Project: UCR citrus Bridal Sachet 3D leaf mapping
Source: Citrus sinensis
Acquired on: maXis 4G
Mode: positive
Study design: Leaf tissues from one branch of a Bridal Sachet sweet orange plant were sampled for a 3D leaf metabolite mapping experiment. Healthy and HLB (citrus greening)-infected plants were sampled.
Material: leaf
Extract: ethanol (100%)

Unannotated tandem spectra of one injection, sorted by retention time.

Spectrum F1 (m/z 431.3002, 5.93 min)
<pre>
89.056; 8%
177.111; 11%
230.838; 7%
232.912; 8%
262.056; 6%
274.016; 13%
290.998; 12%
297.067; 7%
326.966; 9%
350.872; 8%
368.017; 9%
376.719; 10%
391.088; 8%
397.056; 10%
402.913; 7%
404.110; 8%
406.148; 7%
415.269; 7%
416.260; 5%
429.269; 5%
429.313; 5%
431.301; 100%
</pre>

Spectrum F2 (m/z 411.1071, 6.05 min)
<pre>
85.055; 4%
156.923; 5%
277.903; 6%
297.027; 3%
326.964; 6%
355.182; 3%
381.062; 8%
396.075; 13%
399.445; 5%
403.312; 3%
408.744; 3%
411.108; 100%
</pre>

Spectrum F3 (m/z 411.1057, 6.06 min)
<pre>
118.092; 6%
244.946; 4%
251.075; 3%
251.203; 6%
338.912; 4%
339.019; 3%
355.059; 3%
367.114; 5%
381.072; 5%
382.343; 4%
386.042; 3%
387.115; 4%
402.684; 7%
409.072; 3%
409.123; 3%
411.108; 100%
</pre>

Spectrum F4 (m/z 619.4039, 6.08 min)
<pre>
121.063; 5%
147.075; 7%
235.042; 5%
253.920; 8%
255.059; 5%
259.169; 5%
307.010; 5%
388.054; 4%
411.000; 7%
419.247; 8%
424.074; 4%
430.886; 8%
467.032; 4%
522.006; 6%
528.908; 6%
539.150; 6%
540.504; 5%
548.821; 4%
562.165; 6%
573.154; 6%
617.397; 6%
619.404; 100%
</pre>

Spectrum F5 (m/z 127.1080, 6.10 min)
<pre>
84.951; 9%
95.082; 80%
96.020; 10%
127.110; 100%
</pre>

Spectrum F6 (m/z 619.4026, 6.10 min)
<pre>
89.054; 8%
188.984; 7%
210.113; 5%
277.217; 7%
289.949; 6%
316.099; 6%
325.005; 7%
352.949; 6%
357.165; 6%
398.213; 11%
418.875; 5%
430.191; 6%
430.860; 6%
473.947; 7%
510.053; 5%
527.511; 8%
535.509; 11%
575.025; 8%
585.997; 5%
586.543; 6%
597.118; 6%
619.404; 100%
</pre>

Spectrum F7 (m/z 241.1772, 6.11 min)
<pre>
81.027; 100%
110.063; 10%
139.071; 23%
140.065; 9%
142.058; 7%
143.061; 7%
153.086; 12%
153.097; 13%
171.039; 5%
177.021; 14%
183.134; 21%
188.969; 11%
195.016; 8%
199.083; 8%
217.032; 16%
223.173; 13%
</pre>

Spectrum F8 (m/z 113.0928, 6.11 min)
<pre>
90.945; 7%
92.948; 5%
93.011; 10%
95.082; 9%
100.025; 8%
100.938; 7%
108.954; 8%
113.093; 100%
</pre>

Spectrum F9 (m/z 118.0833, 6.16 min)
<pre>
101.038; 12%
118.084; 100%
</pre>

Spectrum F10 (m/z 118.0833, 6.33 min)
<pre>
90.933; 5%
96.511; 8%
114.024; 12%
118.082; 100%
</pre>

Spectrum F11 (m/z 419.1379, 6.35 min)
<pre>
137.056; 18%
165.054; 13%
234.091; 12%
245.060; 10%
250.984; 17%
261.036; 9%
261.256; 16%
271.078; 8%
272.951; 8%
285.093; 13%
286.027; 11%
288.015; 8%
321.927; 22%
343.083; 9%
356.047; 15%
372.065; 8%
374.075; 10%
389.092; 45%
389.124; 15%
390.101; 9%
404.119; 9%
419.134; 100%
</pre>

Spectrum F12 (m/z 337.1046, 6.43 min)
<pre>
204.936; 8%
244.987; 7%
250.025; 6%
251.047; 11%
263.006; 18%
276.936; 8%
289.938; 9%
292.987; 7%
322.163; 7%
331.908; 4%
337.108; 100%
</pre>

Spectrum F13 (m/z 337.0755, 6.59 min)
<pre>
162.007; 5%
169.015; 6%
173.140; 4%
183.039; 5%
186.028; 6%
222.922; 3%
227.036; 8%
227.062; 3%
228.047; 5%
244.993; 4%
254.105; 6%
263.008; 15%
283.100; 3%
288.948; 6%
298.088; 4%
299.024; 4%
300.006; 6%
304.893; 4%
314.863; 3%
315.044; 3%
335.219; 7%
337.075; 100%
</pre>

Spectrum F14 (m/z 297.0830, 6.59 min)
<pre>
168.980; 12%
178.908; 11%
178.961; 13%
225.041; 58%
227.022; 42%
228.998; 12%
242.029; 17%
244.002; 16%
247.021; 12%
249.001; 13%
261.019; 19%
265.042; 21%
266.999; 100%
268.005; 18%
269.001; 36%
271.937; 13%
280.234; 13%
281.054; 27%
283.031; 72%
283.179; 14%
284.033; 51%
284.946; 19%
</pre>

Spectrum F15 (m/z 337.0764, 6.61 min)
<pre>
130.999; 7%
140.986; 4%
150.936; 3%
198.981; 6%
212.962; 6%
221.987; 6%
224.055; 3%
226.063; 4%
227.033; 4%
242.986; 3%
254.810; 4%
279.066; 4%
290.036; 5%
300.005; 4%
302.054; 4%
312.007; 3%
317.090; 4%
337.076; 100%
</pre>

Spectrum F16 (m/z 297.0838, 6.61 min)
<pre>
191.001; 8%
223.027; 9%
224.022; 9%
225.040; 25%
226.043; 10%
227.016; 9%
237.179; 8%
242.038; 10%
242.933; 6%
244.979; 12%
266.999; 32%
267.042; 8%
268.000; 16%
268.966; 10%
277.211; 11%
277.235; 9%
281.048; 22%
282.051; 13%
283.036; 100%
284.042; 27%
285.256; 5%
295.143; 6%
</pre>

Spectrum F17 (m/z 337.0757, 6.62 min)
<pre>
97.989; 5%
135.078; 5%
151.005; 4%
153.009; 4%
171.162; 6%
177.006; 6%
188.925; 4%
191.081; 5%
202.036; 5%
229.954; 4%
244.997; 6%
246.008; 7%
258.016; 5%
262.784; 3%
263.003; 4%
282.022; 3%
291.006; 4%
293.191; 7%
299.005; 6%
318.913; 5%
319.095; 8%
337.075; 100%
</pre>

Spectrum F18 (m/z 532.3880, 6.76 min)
<pre>
133.081; 18%
158.077; 10%
173.122; 10%
233.195; 16%
278.226; 10%
283.133; 9%
287.146; 9%
298.177; 9%
314.112; 10%
335.046; 13%
341.970; 8%
345.944; 11%
348.359; 11%
361.028; 11%
363.953; 10%
403.240; 15%
436.515; 10%
459.133; 9%
486.039; 12%
515.362; 53%
516.341; 12%
532.386; 100%
</pre>

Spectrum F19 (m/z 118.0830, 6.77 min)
<pre>
76.037; 11%
99.942; 5%
100.027; 9%
107.018; 11%
118.085; 100%
</pre>

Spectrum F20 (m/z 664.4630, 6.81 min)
<pre>
89.056; 10%
95.003; 15%
107.065; 9%
142.939; 17%
147.081; 12%
152.967; 10%
171.057; 9%
179.108; 10%
228.972; 9%
271.140; 10%
348.837; 10%
371.124; 12%
391.185; 9%
460.890; 10%
546.976; 9%
553.026; 9%
595.748; 10%
596.537; 10%
634.920; 10%
647.456; 15%
648.317; 11%
664.468; 100%
</pre>

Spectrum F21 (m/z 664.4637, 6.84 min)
<pre>
87.040; 15%
146.091; 18%
209.115; 13%
232.096; 14%
234.160; 13%
259.204; 14%
277.216; 18%
320.177; 13%
355.181; 11%
369.145; 13%
409.135; 13%
459.226; 21%
476.871; 14%
487.068; 20%
510.824; 13%
552.008; 15%
572.087; 13%
587.336; 14%
593.265; 13%
645.058; 15%
647.450; 19%
664.462; 100%
</pre>

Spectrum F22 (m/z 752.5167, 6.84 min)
<pre>
88.045; 11%
131.065; 20%
147.075; 11%
177.110; 10%
220.935; 10%
221.143; 12%
233.194; 22%
247.919; 13%
261.226; 17%
265.168; 10%
281.166; 15%
318.849; 14%
382.136; 11%
411.000; 13%
498.725; 11%
523.262; 11%
542.398; 11%
577.073; 12%
646.813; 11%
724.064; 12%
736.494; 27%
752.512; 100%
</pre>

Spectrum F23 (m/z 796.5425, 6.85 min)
<pre>
133.091; 19%
134.991; 14%
195.125; 14%
233.192; 18%
303.049; 13%
350.874; 15%
374.158; 19%
470.163; 16%
474.929; 12%
495.262; 14%
496.880; 21%
511.126; 16%
518.127; 16%
542.995; 13%
548.091; 12%
568.892; 12%
610.804; 16%
693.399; 19%
699.117; 19%
725.384; 15%
779.517; 29%
796.545; 100%
</pre>

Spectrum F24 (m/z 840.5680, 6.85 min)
<pre>
87.037; 7%
89.058; 7%
133.086; 15%
165.093; 8%
176.908; 6%
215.090; 7%
244.979; 8%
265.174; 10%
266.935; 7%
299.187; 7%
305.242; 7%
306.070; 11%
326.176; 6%
365.282; 6%
478.270; 6%
628.874; 9%
640.170; 6%
665.184; 8%
693.829; 7%
717.469; 7%
824.541; 10%
840.568; 100%
</pre>

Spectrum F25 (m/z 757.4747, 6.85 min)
<pre>
134.087; 5%
136.915; 5%
151.004; 8%
187.147; 6%
196.151; 5%
239.146; 7%
289.138; 6%
333.170; 6%
334.136; 6%
444.999; 8%
482.894; 6%
489.993; 7%
507.187; 7%
557.035; 7%
559.988; 6%
571.797; 6%
621.181; 6%
644.911; 6%
692.021; 6%
704.330; 7%
736.449; 6%
757.472; 100%
</pre>

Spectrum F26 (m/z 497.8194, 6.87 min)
<pre>
87.041; 45%
89.055; 84%
133.082; 100%
147.077; 30%
166.092; 23%
177.111; 76%
188.106; 54%
190.110; 24%
199.128; 32%
210.117; 78%
221.138; 50%
232.131; 41%
254.149; 35%
296.192; 31%
298.172; 35%
305.157; 51%
326.208; 49%
348.221; 34%
370.233; 28%
370.742; 31%
437.238; 46%
489.306; 52%
</pre>

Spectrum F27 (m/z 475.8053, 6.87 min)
<pre>
89.056; 88%
133.085; 58%
175.098; 46%
177.104; 48%
188.105; 77%
210.113; 78%
221.138; 100%
226.100; 41%
232.131; 64%
243.152; 28%
260.172; 32%
261.134; 75%
262.190; 30%
276.156; 27%
293.713; 29%
304.696; 41%
326.202; 63%
365.150; 32%
382.882; 30%
437.233; 30%
456.810; 28%
467.293; 71%
</pre>

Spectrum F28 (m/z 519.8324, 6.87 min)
<pre>
133.082; 100%
134.086; 40%
177.110; 61%
188.102; 82%
219.125; 36%
232.126; 72%
239.147; 36%
243.151; 54%
251.081; 37%
254.145; 98%
276.154; 53%
283.172; 35%
292.165; 36%
293.202; 71%
342.191; 40%
348.225; 56%
349.187; 89%
370.238; 47%
459.286; 50%
481.262; 87%
498.502; 70%
511.821; 50%
</pre>

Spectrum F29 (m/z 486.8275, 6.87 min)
<pre>
89.055; 19%
133.083; 100%
177.114; 29%
210.118; 17%
216.092; 13%
243.147; 24%
254.130; 17%
304.193; 20%
314.016; 18%
326.709; 12%
327.204; 20%
332.119; 14%
348.224; 14%
416.284; 14%
422.266; 17%
432.289; 15%
453.769; 12%
464.279; 13%
467.178; 13%
471.342; 14%
472.314; 20%
485.264; 23%
</pre>

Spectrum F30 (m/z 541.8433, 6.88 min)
<pre>
89.056; 100%
133.083; 100%
177.109; 70%
210.115; 35%
221.140; 49%
230.155; 28%
232.132; 32%
243.153; 46%
254.143; 23%
276.156; 72%
298.168; 39%
305.161; 31%
326.209; 29%
349.184; 24%
370.234; 28%
481.257; 30%
498.493; 54%
507.504; 67%
525.281; 24%
530.865; 34%
533.331; 64%
541.846; 79%
</pre>

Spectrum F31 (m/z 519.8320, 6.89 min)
<pre>
89.056; 71%
133.080; 36%
155.098; 28%
166.090; 35%
177.109; 100%
188.101; 78%
210.118; 58%
232.130; 60%
243.155; 36%
254.141; 59%
276.154; 29%
305.160; 30%
315.214; 26%
326.206; 45%
339.937; 28%
349.177; 26%
371.229; 26%
437.239; 57%
481.255; 34%
507.491; 34%
508.000; 38%
511.323; 77%
</pre>

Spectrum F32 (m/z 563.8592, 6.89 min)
<pre>
89.051; 57%
131.069; 23%
133.083; 100%
166.094; 21%
177.112; 70%
188.104; 25%
191.109; 19%
210.116; 44%
221.140; 42%
232.129; 68%
254.141; 25%
298.172; 22%
304.191; 18%
305.163; 23%
307.173; 17%
481.255; 20%
517.793; 22%
525.280; 36%
553.361; 68%
555.358; 39%
555.844; 18%
561.883; 24%
</pre>

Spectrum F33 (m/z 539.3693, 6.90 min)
<pre>
89.056; 47%
133.084; 22%
177.112; 34%
188.105; 11%
195.082; 13%
221.159; 11%
232.131; 17%
246.084; 18%
254.143; 16%
298.170; 22%
300.204; 11%
303.234; 13%
348.230; 17%
349.181; 16%
427.038; 12%
481.260; 12%
498.490; 27%
519.297; 12%
525.281; 17%
531.342; 12%
533.324; 40%
537.338; 100%
</pre>

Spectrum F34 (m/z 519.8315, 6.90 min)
<pre>
89.053; 53%
133.087; 49%
155.099; 57%
177.111; 93%
199.123; 29%
210.115; 50%
232.125; 41%
298.170; 52%
327.211; 35%
360.255; 31%
370.242; 29%
484.332; 23%
498.496; 100%
498.722; 24%
507.503; 59%
508.843; 35%
509.351; 24%
511.317; 62%
511.823; 64%
511.959; 29%
517.861; 32%
519.826; 83%
</pre>

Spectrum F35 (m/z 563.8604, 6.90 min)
<pre>
89.057; 33%
102.066; 20%
133.083; 100%
144.084; 21%
155.099; 19%
166.091; 31%
177.111; 38%
200.978; 17%
221.141; 23%
259.198; 35%
276.156; 29%
385.214; 18%
392.753; 17%
393.210; 33%
437.234; 29%
525.288; 22%
544.502; 21%
547.339; 31%
553.363; 24%
555.341; 43%
555.848; 35%
561.384; 18%
</pre>

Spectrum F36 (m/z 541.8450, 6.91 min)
<pre>
89.057; 54%
121.028; 36%
133.086; 42%
166.091; 29%
174.136; 36%
177.111; 95%
191.105; 36%
210.116; 35%
259.207; 28%
276.155; 100%
296.205; 33%
328.194; 29%
333.169; 28%
337.229; 29%
396.940; 31%
445.167; 30%
453.972; 36%
482.260; 31%
507.497; 45%
533.822; 45%
538.331; 36%
539.340; 29%
</pre>

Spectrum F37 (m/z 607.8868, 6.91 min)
<pre>
89.052; 30%
133.087; 51%
134.082; 26%
144.075; 53%
177.108; 42%
196.155; 25%
199.127; 25%
221.139; 27%
232.122; 27%
243.153; 28%
249.971; 25%
348.716; 28%
421.672; 35%
477.305; 31%
550.143; 27%
563.469; 26%
564.354; 28%
564.953; 38%
570.359; 28%
587.820; 25%
599.364; 74%
607.888; 100%
</pre>

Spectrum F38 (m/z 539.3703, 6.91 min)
<pre>
80.051; 10%
89.054; 14%
102.067; 13%
133.083; 12%
166.086; 21%
177.111; 17%
247.932; 9%
254.136; 14%
260.953; 11%
261.221; 9%
287.143; 12%
294.180; 10%
304.193; 9%
357.953; 13%
387.090; 14%
425.046; 13%
425.657; 11%
437.238; 10%
498.500; 13%
507.488; 15%
530.859; 19%
537.340; 100%
</pre>

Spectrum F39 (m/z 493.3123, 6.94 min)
<pre>
82.939; 9%
175.089; 11%
187.092; 9%
211.160; 9%
238.971; 11%
267.177; 12%
286.897; 11%
316.023; 14%
338.740; 16%
345.736; 15%
368.006; 9%
372.897; 9%
425.190; 11%
442.095; 9%
450.148; 12%
452.977; 9%
456.287; 10%
459.511; 9%
466.244; 9%
467.312; 9%
491.292; 9%
493.313; 100%
</pre>

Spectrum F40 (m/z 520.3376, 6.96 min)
<pre>
111.073; 16%
133.086; 21%
184.074; 60%
221.140; 14%
235.078; 11%
247.935; 12%
258.121; 10%
261.130; 9%
286.838; 11%
365.694; 10%
369.138; 9%
371.885; 13%
391.057; 9%
413.935; 9%
489.919; 11%
498.498; 34%
502.349; 12%
507.491; 37%
507.993; 12%
509.335; 11%
517.813; 10%
520.335; 100%
</pre>

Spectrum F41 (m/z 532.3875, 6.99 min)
<pre>
89.058; 26%
135.038; 12%
140.066; 13%
163.072; 12%
191.026; 13%
227.137; 15%
233.186; 18%
259.001; 13%
271.148; 13%
277.207; 25%
299.143; 12%
327.212; 13%
360.883; 14%
369.207; 15%
402.964; 14%
431.821; 13%
446.089; 14%
480.265; 16%
515.366; 100%
529.299; 16%
530.340; 12%
532.392; 56%
</pre>

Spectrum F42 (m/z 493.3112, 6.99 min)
<pre>
89.060; 8%
199.909; 6%
211.073; 5%
221.138; 7%
228.964; 6%
254.141; 6%
260.088; 6%
267.928; 10%
311.039; 9%
311.126; 5%
338.073; 5%
339.953; 5%
355.151; 5%
357.405; 7%
397.014; 7%
407.173; 5%
419.195; 5%
423.131; 10%
459.816; 6%
477.272; 6%
490.343; 6%
493.313; 100%
</pre>

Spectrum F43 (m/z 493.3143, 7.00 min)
<pre>
86.094; 7%
124.087; 9%
127.049; 10%
166.084; 12%
191.099; 9%
235.054; 9%
246.995; 11%
247.082; 9%
284.003; 6%
310.914; 5%
355.018; 7%
357.085; 8%
362.183; 7%
381.089; 6%
406.915; 6%
411.145; 6%
419.179; 6%
419.461; 6%
444.064; 7%
473.342; 7%
491.296; 6%
493.316; 100%
</pre>

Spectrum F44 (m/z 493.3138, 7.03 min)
<pre>
89.052; 6%
171.079; 4%
231.058; 5%
235.131; 5%
263.990; 4%
277.137; 4%
316.970; 5%
320.985; 5%
330.386; 8%
331.213; 6%
351.127; 5%
360.901; 6%
374.991; 5%
397.224; 5%
403.459; 5%
413.193; 4%
428.955; 4%
431.033; 5%
434.234; 5%
439.965; 8%
464.968; 5%
493.320; 100%
</pre>

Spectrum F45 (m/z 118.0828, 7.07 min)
<pre>
95.514; 9%
118.083; 100%
</pre>

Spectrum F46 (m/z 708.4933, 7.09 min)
<pre>
89.054; 10%
147.112; 9%
148.080; 8%
164.928; 15%
175.092; 9%
184.951; 8%
231.077; 12%
233.182; 17%
337.007; 10%
449.241; 9%
464.890; 11%
492.778; 11%
520.851; 8%
542.729; 8%
544.380; 11%
574.931; 8%
621.184; 8%
644.456; 9%
691.464; 19%
692.470; 8%
704.851; 10%
708.485; 100%
</pre>

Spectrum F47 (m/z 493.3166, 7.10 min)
<pre>
173.128; 6%
184.072; 5%
233.003; 10%
267.109; 9%
278.216; 5%
283.001; 9%
287.916; 9%
288.169; 6%
314.279; 5%
329.143; 7%
332.922; 9%
337.921; 5%
359.237; 5%
386.897; 6%
399.069; 5%
417.130; 5%
424.170; 5%
427.146; 6%
428.174; 8%
446.205; 6%
490.274; 6%
493.317; 100%
</pre>

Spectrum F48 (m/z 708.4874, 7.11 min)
<pre>
103.956; 8%
133.080; 10%
134.085; 9%
215.087; 8%
221.141; 9%
243.123; 11%
259.212; 11%
277.225; 12%
278.224; 8%
296.971; 11%
321.240; 18%
326.959; 8%
355.088; 8%
365.930; 11%
432.086; 8%
441.103; 8%
583.071; 17%
587.909; 11%
652.268; 9%
691.454; 27%
692.471; 15%
708.485; 100%
</pre>

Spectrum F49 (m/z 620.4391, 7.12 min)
<pre>
89.054; 36%
131.078; 16%
133.081; 16%
190.039; 17%
233.185; 21%
246.140; 11%
262.943; 15%
277.225; 11%
321.245; 15%
333.963; 11%
341.056; 12%
368.887; 15%
486.876; 12%
533.081; 15%
559.996; 12%
571.032; 18%
578.010; 19%
585.380; 11%
600.528; 20%
603.430; 18%
604.419; 26%
620.446; 100%
</pre>

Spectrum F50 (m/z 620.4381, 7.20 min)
<pre>
89.057; 26%
121.057; 8%
133.083; 14%
159.113; 8%
163.079; 11%
177.109; 11%
209.117; 9%
234.184; 12%
241.933; 10%
277.218; 14%
412.927; 10%
447.270; 9%
476.007; 9%
491.262; 20%
491.309; 10%
527.930; 9%
532.120; 9%
536.930; 8%
589.354; 8%
603.389; 27%
604.408; 22%
620.442; 100%
</pre>

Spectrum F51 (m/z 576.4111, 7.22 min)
<pre>
89.056; 15%
119.050; 6%
155.099; 10%
165.090; 6%
177.122; 13%
207.144; 6%
277.214; 14%
278.218; 10%
321.241; 7%
352.941; 7%
455.031; 11%
473.342; 6%
479.036; 9%
495.510; 7%
498.970; 7%
556.008; 9%
559.387; 41%
560.356; 6%
560.398; 30%
561.385; 6%
574.325; 11%
576.415; 100%
</pre>

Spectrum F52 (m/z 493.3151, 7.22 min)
<pre>
149.097; 5%
165.052; 5%
184.071; 11%
207.065; 6%
210.934; 7%
214.980; 4%
234.197; 4%
236.962; 4%
261.884; 6%
288.024; 5%
306.854; 6%
313.270; 12%
315.041; 5%
316.128; 6%
357.230; 4%
371.217; 6%
376.057; 4%
405.020; 4%
427.202; 4%
434.047; 5%
471.163; 5%
493.315; 100%
</pre>

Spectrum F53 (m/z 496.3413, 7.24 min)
<pre>
104.104; 20%
125.000; 7%
184.076; 49%
185.075; 6%
221.135; 9%
224.911; 5%
246.957; 10%
265.969; 5%
295.137; 9%
352.097; 5%
401.944; 7%
415.814; 5%
431.030; 5%
433.890; 7%
451.793; 8%
452.917; 5%
478.344; 13%
491.068; 6%
493.315; 66%
493.374; 5%
494.322; 51%
496.343; 100%
</pre>

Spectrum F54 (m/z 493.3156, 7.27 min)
<pre>
104.103; 4%
113.058; 5%
184.071; 9%
185.077; 4%
194.924; 4%
206.923; 4%
262.093; 4%
270.939; 5%
277.223; 8%
320.022; 5%
337.857; 7%
356.970; 5%
370.915; 5%
380.179; 4%
380.873; 4%
421.225; 4%
446.867; 4%
456.763; 4%
461.010; 4%
478.500; 6%
491.299; 4%
493.315; 100%
</pre>

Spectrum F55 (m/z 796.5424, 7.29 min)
<pre>
115.055; 9%
133.083; 22%
159.079; 7%
177.128; 9%
233.004; 7%
259.205; 8%
267.005; 8%
295.042; 9%
330.090; 11%
353.214; 9%
435.297; 7%
452.987; 9%
470.920; 7%
556.876; 7%
618.011; 7%
645.374; 9%
666.946; 10%
687.384; 9%
716.417; 9%
727.588; 7%
782.537; 11%
796.549; 100%
</pre>

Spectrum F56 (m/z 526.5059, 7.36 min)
<pre>
131.000; 13%
149.006; 22%
173.075; 14%
175.096; 16%
240.873; 12%
279.089; 11%
373.943; 13%
384.926; 13%
389.844; 12%
393.208; 14%
394.873; 14%
400.933; 14%
416.512; 12%
430.174; 13%
434.978; 12%
453.476; 11%
456.884; 13%
457.183; 11%
459.032; 15%
477.239; 12%
497.354; 15%
526.507; 100%
</pre>

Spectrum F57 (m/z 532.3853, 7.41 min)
<pre>
89.055; 13%
165.092; 17%
166.095; 20%
172.010; 14%
177.111; 33%
195.135; 18%
233.189; 52%
244.995; 15%
260.980; 11%
277.215; 34%
315.174; 14%
404.245; 14%
416.261; 11%
418.809; 13%
489.216; 13%
493.054; 11%
506.287; 15%
515.362; 100%
516.354; 41%
520.503; 11%
530.798; 26%
532.389; 82%
</pre>

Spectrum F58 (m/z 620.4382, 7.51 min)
<pre>
89.055; 12%
121.061; 7%
131.068; 3%
133.082; 14%
159.110; 2%
177.113; 4%
218.133; 3%
221.140; 6%
233.188; 10%
234.191; 3%
253.146; 3%
265.161; 3%
277.216; 13%
278.223; 3%
321.243; 2%
370.229; 2%
491.289; 3%
588.352; 3%
603.359; 3%
603.413; 30%
604.415; 11%
620.442; 100%
</pre>

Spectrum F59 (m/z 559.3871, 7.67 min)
<pre>
89.053; 36%
121.062; 20%
131.067; 17%
133.086; 90%
147.091; 9%
165.091; 20%
177.112; 45%
191.104; 10%
221.134; 29%
233.190; 37%
235.129; 11%
259.205; 13%
277.218; 89%
278.216; 21%
321.241; 13%
400.903; 11%
403.232; 18%
447.261; 66%
448.268; 13%
526.507; 10%
544.360; 11%
559.388; 100%
</pre>

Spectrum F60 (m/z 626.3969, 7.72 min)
<pre>
171.065; 3%
199.097; 3%
218.079; 2%
243.124; 2%
287.149; 2%
375.207; 2%
569.325; 2%
623.454; 3%
626.398; 100%
</pre>

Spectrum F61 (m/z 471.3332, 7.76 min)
<pre>
89.056; 24%
115.032; 11%
117.067; 10%
121.061; 44%
163.110; 10%
177.113; 52%
219.133; 11%
221.160; 13%
233.189; 30%
258.936; 9%
271.161; 10%
277.219; 53%
278.219; 10%
321.232; 11%
356.201; 9%
359.210; 100%
360.200; 35%
412.700; 13%
417.158; 10%
419.267; 11%
468.692; 13%
471.339; 59%
</pre>

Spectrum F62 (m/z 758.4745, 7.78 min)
<pre>
140.066; 4%
158.959; 3%
159.065; 3%
185.078; 2%
199.095; 4%
215.087; 4%
243.106; 2%
276.110; 3%
347.166; 3%
352.200; 3%
364.869; 2%
375.195; 2%
435.219; 4%
507.267; 4%
508.273; 2%
523.234; 3%
523.274; 5%
685.371; 6%
717.131; 3%
754.522; 14%
755.528; 5%
758.477; 100%
</pre>

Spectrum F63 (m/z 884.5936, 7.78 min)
<pre>
87.038; 7%
89.055; 12%
127.030; 7%
133.062; 9%
133.082; 19%
145.099; 8%
147.085; 6%
149.092; 8%
165.094; 15%
177.111; 9%
211.137; 7%
233.188; 20%
234.195; 7%
241.133; 7%
277.219; 13%
278.231; 10%
279.215; 8%
283.172; 7%
575.049; 7%
626.593; 6%
868.562; 7%
884.596; 100%
</pre>
